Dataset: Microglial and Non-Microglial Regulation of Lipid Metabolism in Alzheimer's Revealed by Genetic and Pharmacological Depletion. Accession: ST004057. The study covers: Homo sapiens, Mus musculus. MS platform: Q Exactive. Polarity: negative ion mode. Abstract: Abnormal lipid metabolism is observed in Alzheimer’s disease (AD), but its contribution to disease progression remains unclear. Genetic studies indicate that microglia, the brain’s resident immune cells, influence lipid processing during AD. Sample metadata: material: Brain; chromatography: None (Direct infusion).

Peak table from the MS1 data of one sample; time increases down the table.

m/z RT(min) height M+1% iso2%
958.917 2.48 7.7e3 - -
754.494 2.48 7.6e3 - -
500.275 2.48 7.5e3 - -
788.940 2.48 6.8e3 - -
824.351 2.48 5.7e3 - -
549.244 2.49 5.9e3 - -
821.466 2.49 5.7e3 - -
574.475 2.49 5.6e3 - -
851.588 2.49 5.5e3 - -
536.978 2.49 4.8e3 - -
639.297 2.50 7.3e3 - -
533.213 2.50 6.3e3 - -
877.528 2.51 6.9e3 - -
779.477 2.51 6.4e3 - -
583.428 2.51 6.0e3 - -
623.282 2.51 6.0e3 - -
904.594 2.51 5.8e3 - -
684.603 2.51 5.7e3 - -
563.260 2.51 4.0e3 - -
747.431 2.52 7.4e3 - -
627.528 2.52 6.7e3 - -
734.530 2.52 6.4e3 - -
950.441 2.52 5.5e3 - -
525.207 2.52 5.4e3 - -
661.543 2.53 7.3e3 - -
805.471 2.53 6.7e3 - -
689.481 2.58 7.8e3 - -
525.244 2.58 6.6e3 - -
737.505 2.59 1.2e4 - -
952.831 2.60 8.0e4 - -
954.923 2.60 6.8e4 - -
986.912 2.60 6.8e4 22 -
886.840 2.60 5.6e4 - -
854.930 2.60 5.3e4 - -
820.929 2.60 5.2e4 - -
754.937 2.60 5.1e4 - -
654.944 2.60 4.2e4 - -
524.275 2.60 3.2e4 - -
970.917 2.60 2.5e4 - -
804.934 2.60 2.4e4 - -
554.950 2.60 2.4e4 - -
952.928 2.60 2.1e4 - -
688.946 2.60 1.9e4 - -
770.932 2.60 1.7e4 - -
926.929 2.60 1.6e4 - -
852.934 2.60 1.6e4 - -
875.924 2.60 1.6e4 - -
934.938 2.60 1.6e4 - -
831.547 2.60 1.4e4 - -
908.920 2.60 1.2e4 - -
823.540 2.60 1.2e4 - -
815.552 2.60 1.2e4 - -
795.530 2.60 1.2e4 - -
942.921 2.60 1.1e4 - -
893.616 2.60 1.0e4 - -
820.849 2.60 1.0e4 - -
681.440 2.60 9.7e3 - -
519.197 2.60 8.3e3 - -
530.372 2.60 8.2e3 - -
781.512 2.60 7.8e3 - -
841.499 2.60 7.1e3 - -
643.551 2.60 6.8e3 - -
918.592 2.61 1.2e4 - -
872.633 2.61 1.0e4 - -
752.556 2.61 9.7e3 - -
718.533 2.61 9.5e3 - -
911.463 2.61 8.6e3 - -
622.289 2.61 5.6e3 - -
828.509 2.62 5.4e4 - -
798.555 2.62 5.2e4 - -
837.533 2.62 4.8e4 - -
748.523 2.62 4.4e4 - -
787.526 2.62 4.0e4 - -
681.470 2.62 3.5e4 - -
760.510 2.62 3.3e4 - -
792.526 2.62 3.2e4 - -
848.651 2.62 3.2e4 - -
816.608 2.62 3.0e4 - -
629.488 2.62 3.0e4 47 -
765.524 2.62 3.0e4 - -
762.518 2.62 2.8e4 - -
793.595 2.62 2.6e4 - -
799.484 2.62 2.3e4 - -
838.623 2.62 2.1e4 - -
780.564 2.62 2.0e4 - -
821.625 2.62 1.9e4 - -
818.542 2.62 1.9e4 - -
844.602 2.62 1.8e4 - -
793.555 2.62 1.8e4 - -
888.663 2.62 1.4e4 52 -
876.482 2.62 1.3e4 - -
916.506 2.62 1.1e4 - -
631.541 2.62 1.1e4 - -
946.577 2.62 1.1e4 - -
813.538 2.62 1.1e4 - -
895.483 2.62 1.1e4 - -
903.601 2.62 1.1e4 - -
904.513 2.62 1.0e4 - -
781.473 2.62 9.5e3 - -
890.680 2.62 8.2e3 - -
895.577 2.62 8.0e3 - -
549.228 2.62 7.9e3 - -
528.306 2.62 7.7e3 - -
845.543 2.62 7.3e3 - -
553.240 2.62 7.0e3 - -
505.182 2.62 7.0e3 - -
779.477 2.62 6.5e3 - -
791.595 2.62 6.5e3 - -
818.624 2.62 7.5e4 - -
884.533 2.62 7.2e4 - -
842.543 2.62 6.4e4 - -
784.501 2.62 3.5e4 - -
763.565 2.62 2.9e4 - -
783.489 2.62 2.3e4 - -
830.517 2.62 2.3e4 - -
724.518 2.62 2.0e4 - -
820.621 2.62 1.9e4 - -
887.606 2.62 1.8e4 - -
848.590 2.62 1.7e4 - -
808.583 2.62 1.7e4 82 -
908.636 2.62 1.6e4 - -
721.500 2.62 1.5e4 - -
813.517 2.62 1.2e4 - -
878.518 2.62 1.1e4 - -
851.608 2.62 1.1e4 - -
578.263 2.62 1.1e4 - -
858.654 2.62 1.0e4 - -
792.564 2.62 9.8e3 - -
855.520 2.62 9.7e3 - -
833.515 2.62 8.7e3 - -
824.527 2.62 7.9e3 - -
758.566 2.62 7.9e3 - -
916.650 2.62 7.6e3 - -
754.549 2.62 6.8e3 - -
820.602 2.63 8.3e3 - -
549.208 2.64 5.4e3 - -
547.192 2.64 4.0e3 - -
754.938 2.66 3.4e4 - -
661.543 2.66 7.1e3 - -
861.545 2.67 8.3e3 - -
787.527 2.68 3.3e4 - -
651.473 2.68 7.8e3 - -
847.502 2.68 7.5e3 - -
849.593 2.68 6.7e3 - -
923.609 2.68 6.2e3 - -
537.244 2.69 9.8e3 - -
718.521 2.69 4.6e3 - -
639.297 2.69 8.0e3 - -
954.923 2.70 5.7e4 - -
820.929 2.70 4.8e4 - -
854.930 2.70 4.5e4 - -
754.937 2.70 3.6e4 - -
654.944 2.70 2.6e4 - -
621.286 2.70 2.0e4 - -
910.548 2.70 1.6e4 - -
681.500 2.70 1.0e4 - -
576.283 2.70 7.8e3 - -
533.213 2.70 7.6e3 - -
684.603 2.70 6.9e3 - -
832.512 2.72 9.1e3 - -
736.501 2.75 4.8e4 - -
524.275 2.75 2.9e4 - -
882.527 2.75 2.9e4 - -
830.516 2.75 2.5e4 28 -
780.513 2.75 2.2e4 - -
776.546 2.75 2.1e4 - -
817.574 2.75 1.9e4 - -
627.376 2.75 1.8e4 - -
793.555 2.75 1.7e4 - -
926.929 2.75 1.6e4 - -
908.636 2.75 1.6e4 - -
603.473 2.75 1.5e4 - -
795.530 2.75 1.4e4 - -
819.546 2.75 1.3e4 - -
685.587 2.75 1.2e4 - -
830.624 2.75 1.2e4 - -
834.575 2.75 1.2e4 - -
904.513 2.75 1.1e4 - -
851.492 2.75 1.1e4 - -
898.503 2.75 1.1e4 - -
842.587 2.75 1.0e4 - -
665.312 2.75 1.0e4 - -
659.517 2.75 1.0e4 - -
507.161 2.75 8.5e3 - -
521.176 2.75 8.4e3 - -
819.570 2.75 7.9e3 - -
549.244 2.75 7.3e3 - -
952.831 2.76 7.0e4 - -
920.842 2.76 2.8e4 - -
763.522 2.76 1.1e4 - -
683.467 2.76 1.1e4 - -
539.223 2.76 1.0e4 - -
537.208 2.76 7.9e3 - -
772.580 2.76 7.0e3 - -
735.551 2.76 6.9e3 - -
986.912 2.76 7.7e4 - -
597.426 2.76 7.5e4 45 -
954.923 2.76 6.9e4 - -
754.937 2.76 5.8e4 - -
854.930 2.76 5.5e4 - -
